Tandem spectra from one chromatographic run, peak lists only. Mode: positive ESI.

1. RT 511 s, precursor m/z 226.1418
56.963:7
84.960:29
88.978:6
126.090:12
162.899:2
166.000:8
175.988:9
180.906:7
189.013:2
191.992:3
194.115:100
195.771:2
208.062:6
208.075:2
208.132:5

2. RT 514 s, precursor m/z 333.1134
91.055:5
119.088:8
138.963:10
160.078:3
202.929:4
203.904:5
210.124:5
211.928:3
217.918:11
240.875:7
242.129:3
243.118:7
246.925:3
247.889:3
255.896:3
263.904:3
265.999:3
269.074:5
270.121:3
282.906:6
286.910:6
288.128:3
289.099:4
298.108:10
300.887:9
302.799:4
315.096:3
333.114:100

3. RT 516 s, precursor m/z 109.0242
59.007:9
64.996:3
76.927:11
76.997:3
79.012:15
80.946:5
88.978:3
90.981:3
91.017:11
91.055:1
91.075:1
107.005:3
109.023:100

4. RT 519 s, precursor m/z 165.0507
56.942:51
57.020:7
68.983:36
74.955:5
75.001:5
77.003:5
84.959:4
86.952:57
87.019:4
88.968:100
88.999:8
90.902:5
100.932:82
101.010:18
103.015:37
116.993:7
117.038:7
118.921:8
119.010:6
123.040:6
128.968:4
131.935:6
132.902:8
132.957:6
132.990:6
133.031:14
146.957:17
147.040:10

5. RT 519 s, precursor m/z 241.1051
68.967:15
84.960:20
93.069:29
100.075:28
109.031:5
125.056:32
134.940:37
134.980:2
137.024:33
137.048:4
153.020:15
155.144:6
155.156:2
165.078:19
172.931:17
190.939:49
191.001:20
191.044:15
197.104:1
204.983:26
222.896:21
223.127:17
241.103:100

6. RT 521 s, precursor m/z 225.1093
58.065:16
67.988:8
115.840:3
143.965:21
148.950:22
150.985:3
155.894:23
160.938:27
161.921:54
162.944:38
162.992:3
165.906:7
166.880:31
170.090:7
175.004:13
178.911:24
178.936:4
188.969:19
188.995:3
192.934:52
192.970:3
193.089:31
196.843:19
207.927:14
225.110:100

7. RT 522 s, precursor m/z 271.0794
61.041:35
66.961:7
109.031:10
113.070:45
113.092:9
164.832:8
166.952:8
167.039:28
173.109:47
174.952:8
179.030:30
179.919:7
181.081:62
181.135:3
202.949:23
214.938:12
218.935:27
220.939:31
220.970:30
221.070:7
224.915:14
225.091:29
227.100:59
235.135:32
238.937:32
252.910:98
254.133:28
271.080:100

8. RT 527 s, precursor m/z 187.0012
56.965:12
84.961:45
85.004:3
120.130:21
127.015:10
136.931:100
140.949:20
141.020:32
141.086:31
148.962:7
154.935:5
154.957:19
154.973:9
155.019:24
155.031:60
159.024:25
159.906:35
159.927:16
168.960:88
169.009:2
169.087:14
169.217:4
170.956:49
176.986:25

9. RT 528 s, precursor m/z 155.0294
62.980:3
75.003:3
90.901:3
90.976:4
94.942:2
98.982:3
101.008:2
122.929:20
123.004:100
137.006:4
138.943:3
141.016:4
155.029:37

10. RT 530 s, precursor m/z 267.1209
117.865:3
170.915:4
193.136:2
202.890:2
207.069:2
212.921:6
216.938:6
233.954:5
234.905:2
234.954:10
235.082:2
235.947:6
248.861:7
248.919:1
248.967:6
249.003:5
249.115:7
249.803:1
249.941:3
267.121:100

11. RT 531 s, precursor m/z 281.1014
83.966:10
83.977:3
94.047:1
172.883:5
175.942:10
183.032:4
184.908:6
184.931:1
191.004:1
193.083:3
198.931:19
199.005:1
212.943:16
216.942:31
218.914:5
218.984:4
221.879:12
222.878:8
230.916:11
230.954:13
231.272:1
234.907:4
248.993:6
281.100:100

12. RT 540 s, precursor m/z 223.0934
58.064:14
75.989:2
84.959:100
102.970:14
105.041:11
116.933:16
147.078:23
148.924:10
158.959:11
160.919:21
169.940:11
170.930:6
172.955:13
176.919:8
190.951:5
190.980:15
191.002:17
192.872:5
192.932:8
204.904:15
204.944:6
204.994:4
207.027:15
223.094:52

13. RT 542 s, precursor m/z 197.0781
68.982:100
69.021:7
70.981:52
71.025:2
76.959:2
84.959:21
86.953:21
88.994:16
132.997:27
133.022:26
146.960:10
151.875:10
152.949:37
164.968:13
165.036:40
169.937:45
178.911:42
179.058:25
179.124:12

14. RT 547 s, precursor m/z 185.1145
100.936:9
104.956:9
106.971:36
107.025:2
118.042:7
120.956:72
120.997:14
122.971:91
123.025:2
133.026:12
135.018:32
136.984:71
137.033:5
140.904:3
141.916:6
152.899:7
152.978:33
166.996:7
185.115:100

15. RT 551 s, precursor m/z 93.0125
61.028:7
75.000:8
84.961:7
90.968:2
90.985:1
93.012:100

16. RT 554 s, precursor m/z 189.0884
116.928:58
126.944:37
129.014:34
129.036:6
134.888:17
138.927:77
138.975:3
143.003:52
147.912:100
152.904:10
155.069:89
155.092:15
155.117:3
156.928:9

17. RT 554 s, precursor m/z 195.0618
80.975:7
84.960:100
95.082:9
98.986:10
104.991:5
130.946:11
130.965:6
134.989:9
142.947:4
144.940:4
145.932:8
147.017:13
150.952:2
157.014:8
162.934:11
163.022:8
177.032:26
177.142:3
190.857:2
195.064:5

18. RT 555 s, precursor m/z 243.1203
56.964:31
58.963:16
84.956:13
96.088:8
133.990:3
137.100:26
144.935:4
146.936:11
154.980:6
159.119:6
166.956:8
177.860:9
178.879:26
182.876:14
182.952:12
190.910:8
190.938:18
192.933:22
196.940:21
197.941:10
198.972:6
206.920:13
208.944:6
211.026:26
224.910:7
225.112:17
226.214:10
243.120:100

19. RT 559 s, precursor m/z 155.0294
58.955:4
64.996:7
71.049:4
75.003:11
76.997:15
81.067:9
84.960:13
90.902:26
90.949:7
90.978:13
90.996:2
92.992:16
95.008:100
106.954:12
106.994:2
108.040:5
118.919:3
122.927:9
122.951:2
123.001:7
124.962:7
137.031:2

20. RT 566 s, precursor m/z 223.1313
52.059:11
68.046:34
86.993:8
118.977:34
126.999:7
134.000:36
144.922:26
155.024:100
155.082:4
160.990:53
161.059:2
176.989:16
190.944:29
190.967:7
191.102:38
195.874:72
204.980:51
205.044:3

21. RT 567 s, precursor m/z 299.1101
74.931:11
81.033:9
111.078:11
123.078:4
133.043:5
135.078:3
146.110:4
158.083:8
182.151:7
189.084:12
195.061:31
209.115:6
211.058:4
212.936:5
213.073:31
220.947:5
227.917:6
228.866:5
230.908:6
231.037:6
234.935:13
248.913:10
248.934:6
249.916:18
252.965:3
261.035:4
271.899:3
299.111:100

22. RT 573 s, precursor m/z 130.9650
56.940:7
84.937:5
84.960:100
86.974:19
98.983:3
130.964:38

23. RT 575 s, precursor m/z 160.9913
53.940:8
68.980:43
82.957:4
83.011:8
84.959:24
85.012:29
85.022:22
86.975:13
88.951:3
101.005:7
103.013:9
109.019:13
116.933:13
116.975:11
117.002:100
117.068:2
128.059:7
129.015:14
131.010:30
131.026:25
132.987:9
136.040:6
160.989:73

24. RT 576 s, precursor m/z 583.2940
74.895:2
219.132:3
359.221:3
475.323:1
522.764:2
532.276:1
533.602:2
534.816:4
535.153:2
549.483:3
551.771:1
558.651:8
558.704:2
559.709:9
559.789:2
562.609:2
565.795:1
567.135:4
567.299:4
567.443:8
570.137:9
572.257:3
574.269:2
579.067:9
580.610:10
580.710:1
581.679:10
583.294:100

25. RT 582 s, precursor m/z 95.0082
62.942:6
75.004:10
76.999:14
77.017:2
92.991:10
95.009:100

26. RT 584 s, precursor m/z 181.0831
55.934:3
72.983:3
84.959:100
93.012:12
94.076:5
100.992:5
103.968:6
105.073:3
106.977:3
106.991:5
116.929:3
116.979:11
121.006:9
124.102:4
126.968:8
133.931:5
134.941:10
136.930:4
136.975:4
150.965:8
163.005:2
181.083:3

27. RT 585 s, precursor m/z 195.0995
84.960:100
119.014:6
125.909:3
130.946:5
134.059:3
148.958:16
149.057:4
151.035:14
160.959:21
164.107:3
174.929:3
177.045:15
195.100:16

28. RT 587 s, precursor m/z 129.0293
56.941:3
68.981:4
78.924:1
84.959:12
90.905:2
97.003:47
97.056:1
100.932:40
109.029:3
110.946:2
118.939:1
120.979:4
129.030:100

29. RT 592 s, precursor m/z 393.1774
110.107:8
145.018:28
148.075:8
189.043:24
210.936:10
233.068:79
259.087:19
265.099:9
277.098:22
287.144:10
304.134:31
317.375:8
319.986:17
326.146:49
342.897:8
343.041:9
347.007:9
348.160:67
348.188:26
348.657:9
349.180:8
365.144:20
370.075:9
370.173:100
370.673:59
375.200:7
376.192:6
393.180:11

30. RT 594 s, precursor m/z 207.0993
84.958:69
107.008:14
112.967:35
117.024:50
128.981:16
143.893:60
143.928:4
146.069:15
156.966:100
197.887:20

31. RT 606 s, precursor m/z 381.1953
89.060:2
133.084:2
250.124:1
311.110:1
330.994:2
335.179:1
349.031:1
349.122:2
362.842:1
362.924:1
369.208:1
373.214:6
381.196:100

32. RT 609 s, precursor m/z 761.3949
551.309:3
632.364:5
662.282:7
694.087:7
711.964:3
713.687:3
727.868:4
732.128:4
732.201:7
733.704:5
735.049:7
745.740:7
745.894:4
750.538:4
750.659:7
751.889:3
753.544:7
755.072:7
757.681:6
758.350:7
758.556:8
758.838:7
758.979:8
759.342:7
759.424:8
759.539:7
759.812:10
761.396:100

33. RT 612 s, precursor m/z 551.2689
79.056:5
81.032:12
81.069:5
83.049:10
86.068:6
93.068:6
115.056:9
116.074:7
123.079:8
149.097:8
151.076:4
155.082:6
163.108:5
232.143:6
238.161:8
242.161:8
375.214:9
385.235:4
393.159:4
413.252:9
435.292:4
439.023:11
441.211:4
453.249:4
481.028:6
485.928:4
486.984:11
551.270:100

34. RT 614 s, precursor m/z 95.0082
64.996:6
76.998:5
79.010:4
84.960:9
92.971:12
92.993:12
93.015:1
95.008:100

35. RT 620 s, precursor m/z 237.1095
58.931:12
76.930:5
80.947:25
84.961:18
97.066:16
99.042:19
127.071:15
128.952:31
130.035:4
138.971:19
142.985:16
159.021:27
160.961:22
167.055:7
172.941:38
174.952:19
175.108:10
177.086:4
186.969:11
187.017:20
190.996:10
192.941:100
204.980:27
216.940:4
218.934:47
218.962:25
219.019:5
237.107:10

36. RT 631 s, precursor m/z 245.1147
56.963:31
84.960:78
88.981:24
113.027:100
128.947:14
138.934:11
154.003:35
155.093:40
157.052:30
168.941:20
180.877:40
182.994:9
183.005:3
184.163:71
194.942:35
195.946:6
198.949:6
201.077:66
208.927:21
209.169:12

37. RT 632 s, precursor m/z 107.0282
59.007:10
74.929:14
75.000:8
77.022:8
88.949:6
107.028:100

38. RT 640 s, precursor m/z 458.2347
86.094:15
100.992:9
145.015:5
171.112:16
189.038:16
218.273:5
233.079:18
234.075:12
259.096:7
278.100:5
303.111:20
305.819:21
315.164:3
342.011:13
361.168:13
370.671:11
392.189:27
414.199:9
414.700:8
417.066:5
419.219:3
427.712:7
436.179:5
436.210:29
436.716:33
449.196:11
449.231:15
458.233:100

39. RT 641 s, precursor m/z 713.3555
519.024:4
613.361:4
627.992:6
642.825:5
659.682:3
661.395:4
667.447:6
669.992:5
681.224:4
704.835:6
705.292:6
705.722:6
706.701:6
707.260:4
707.668:4
710.042:6
710.359:4
710.407:6
710.500:6
710.628:7
710.844:6
711.388:6
713.356:100

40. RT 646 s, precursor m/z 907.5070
581.279:2
702.749:5
802.244:1
837.648:5
888.194:5
888.246:1
902.793:5
903.169:4
904.867:5
905.480:5
905.636:1
905.823:5
905.938:1
907.506:100

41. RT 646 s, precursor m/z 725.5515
620.677:8
663.001:4
697.884:6
700.626:7
702.333:7
703.766:12
709.181:8
712.694:7
715.645:7
717.419:7
718.302:7
719.275:7
719.518:7
719.722:11
720.233:8
720.630:8
720.760:8
721.381:4
721.436:16
721.830:5
722.663:8
722.972:7
723.053:9
723.220:8
723.482:8
723.569:9
723.646:11
725.553:100

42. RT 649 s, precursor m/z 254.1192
84.960:62
186.879:21
188.913:5
188.973:18
189.970:5
190.909:16
193.159:12
196.905:8
202.910:18
203.985:7
216.098:32
216.178:2
254.119:100

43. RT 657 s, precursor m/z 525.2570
189.043:4
233.070:6
234.071:3
277.093:16
303.113:4
321.123:3
339.149:2
392.183:2
414.201:7
415.204:2
427.204:4
436.210:4
449.217:3
458.231:5
458.729:10
480.239:20
480.740:7
502.254:100
502.755:35
503.256:2

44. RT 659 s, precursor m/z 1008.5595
616.160:2
886.527:1
976.197:3
977.020:1
977.299:1
1002.395:8
1002.532:1
1003.949:2
1005.544:16
1005.687:1
1005.726:1
1006.075:6
1006.252:8
1006.366:1
1006.498:1
1006.631:2
1006.709:7
1008.559:100

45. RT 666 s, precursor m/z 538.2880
80.947:2
89.057:4
99.082:3
177.089:4
177.114:1
250.995:1
310.190:1
326.181:1
350.168:1
359.228:4
361.726:2
382.122:3
396.192:2
399.332:2
399.922:1
408.122:1
446.690:2
468.655:1
489.293:1
494.256:1
500.301:2
505.320:1
516.277:4
516.782:2
538.288:100

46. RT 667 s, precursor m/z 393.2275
359.233:12
359.739:8
360.236:2
370.223:1
377.824:1
383.734:2
393.228:100

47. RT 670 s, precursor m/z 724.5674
378.890:5
588.710:6
663.166:4
667.217:7
679.510:46
697.520:5
708.553:7
713.560:4
715.386:13
715.578:8
718.871:6
719.921:6
720.056:7
720.193:8
720.447:6
720.495:8
720.671:9
721.069:5
721.186:7
721.459:7
722.082:13
722.496:7
722.560:8
722.599:7
722.711:10
722.796:8
722.899:9
724.567:100

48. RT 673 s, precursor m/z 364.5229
89.060:86
115.074:11
123.083:19
130.046:36
133.085:26
174.070:25
177.110:27
189.042:16
217.098:30
218.096:19
219.080:15
221.133:18
233.068:100
240.110:19
249.113:33
258.925:16
263.126:14
277.094:36
278.108:16
279.104:15
284.138:19
303.112:16
349.186:17
349.845:26

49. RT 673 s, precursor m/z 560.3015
55.054:1
69.033:2
77.037:5
79.052:3
95.047:1
105.066:2
107.007:2
117.080:1
133.087:1
139.075:1
140.088:3
167.107:2
219.087:1
237.176:2
251.146:2
251.161:1
316.119:2
359.219:2
367.789:1
443.241:1
446.255:2
456.522:1
472.249:1
494.267:2
538.301:2
538.793:1
551.817:1
560.303:100

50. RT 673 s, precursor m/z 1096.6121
291.151:2
531.138:1
764.195:1
767.175:1
903.661:3
988.972:1
1089.378:4
1093.784:4
1094.066:1
1094.139:4
1094.922:1
1094.974:1
1095.039:4
1096.614:100

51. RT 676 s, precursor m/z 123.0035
79.055:5
90.978:45
95.010:26
123.004:100

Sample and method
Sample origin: Mus musculus
MS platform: 6545 Q-TOF LC/MS
Sample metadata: extract: chloroform-methanol-water (1:3:1); latitude and longitude as deposited: 40.00 N, 83.02 W; treatment: LPS ARDS plus IL4 engineered EVs; material: bronchoalveolar lavage fluid; health: ARDS model
Dataset: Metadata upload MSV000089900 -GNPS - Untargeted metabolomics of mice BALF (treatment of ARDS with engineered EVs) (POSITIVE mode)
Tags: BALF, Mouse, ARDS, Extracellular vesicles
